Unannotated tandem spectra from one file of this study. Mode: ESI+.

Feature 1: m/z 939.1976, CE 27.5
++++ 50-100% at m/z 287.0547.
+++ 20-50% at m/z 139.0389	153.0181.
++ 5-20% at m/z 68.9978	163.0389	177.0545	179.0338	199.0388	203.0337	213.0545	217.0495	241.0494	245.0443	263.0547	269.0443	311.0547.
+ 0-5% at m/z 111.0079	145.0283	151.0389	171.0439	219.0650	299.0547.

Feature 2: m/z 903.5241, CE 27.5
++++ 50-100% at m/z 147.0439.
+++ 20-50% at m/z 119.0493.
++ 5-20% at m/z 91.0547.
+ 0-5% at m/z 67.0550	79.0548	81.0704	95.0859	471.2738	575.4297.

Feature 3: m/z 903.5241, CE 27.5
++++ 50-100% at m/z 147.0439.
+++ 20-50% at m/z 119.0493.
++ 5-20% at m/z 91.0547.
+ 0-5% at m/z 65.0393	67.0550	79.0549	81.0705	93.0703	95.0860	471.2738	575.4302.

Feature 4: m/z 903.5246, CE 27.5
++++ 50-100% at m/z 147.0440.
+++ 20-50% at m/z 119.0494.
++ 5-20% at m/z 91.0548.
+ 0-5% at m/z 67.0550	79.0549	81.0705	93.0705	95.0860	471.2745	575.4305.

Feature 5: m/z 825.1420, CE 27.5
++++ 50-100% at m/z 253.0084	268.9823.
++ 5-20% at m/z 350.9734	483.0276.
+ 0-5% at m/z 381.0783.

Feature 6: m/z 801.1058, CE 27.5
++++ 50-100% at m/z 801.1069.
+++ 20-50% at m/z 127.0392	153.0183	287.0551.
++ 5-20% at m/z 56.9656	98.9759	103.9018	139.0393	151.0388	179.0341	245.0445	267.0065	299.0556	343.0169	356.0760	442.8186	729.0470.

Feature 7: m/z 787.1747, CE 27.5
++++ 50-100% at m/z 313.0163	331.0274	373.0384.
++ 5-20% at m/z 234.9883	243.0030	286.9922	287.0548	288.9820	289.0197	295.0088	312.9794	324.9794	325.0184	330.9835	342.9857	343.0285	354.0432	415.0563	433.0652	444.9852	595.0714.
+ 0-5% at m/z 153.0186.

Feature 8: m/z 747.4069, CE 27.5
++++ 50-100% at m/z 747.4073.
+ 0-5% at m/z 67.0551	79.0549	81.0340	81.0706	93.0704	95.0861	105.0703	129.1314	133.1020	184.0732	262.8217	276.0749	313.2741.

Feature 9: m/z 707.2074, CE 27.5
++++ 50-100% at m/z 245.0505.
+++ 20-50% at m/z 185.0294	365.0926	425.1140.
++ 5-20% at m/z 119.0191	131.0189	143.0188	145.0346	155.0188	161.0296	167.0185	173.0295	197.0293	203.0397	215.0401	227.0400	246.0524	257.0505	263.0611	275.0609	305.0717.
+ 0-5% at m/z 187.0450.

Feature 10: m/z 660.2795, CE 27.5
++++ 50-100% at m/z 131.0492.
+++ 20-50% at m/z 81.0704	103.0546	183.0652	197.0807	213.0759	299.1276.
++ 5-20% at m/z 67.0186	79.0549	91.0549	184.0724	185.0446	195.0652	271.0949.
+ 0-5% at m/z 67.0550	83.0134	93.0704	95.0498	105.0702	137.0598	177.0545	313.1066.

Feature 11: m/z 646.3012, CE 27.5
++++ 50-100% at m/z 606.2835.
+++ 20-50% at m/z 459.2178.
++ 5-20% at m/z 433.2381	460.2269	519.2373	547.2708	646.3096.
+ 0-5% at m/z 417.2083	431.1870	444.1906	445.1983	461.2336	473.2333	531.2377	574.2573	591.2631	607.2892.

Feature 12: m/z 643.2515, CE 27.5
++++ 50-100% at m/z 643.2521.
+ 0-5% at m/z 67.0551	79.0546	81.0705	91.0550	93.0705	95.0861	121.1013	155.0655	179.1430	284.7234.

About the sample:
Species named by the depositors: Morella rubra
MS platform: Q Exactive
Title: Reference metabolome of Morella rubra, several tissues, redundant spectra removed
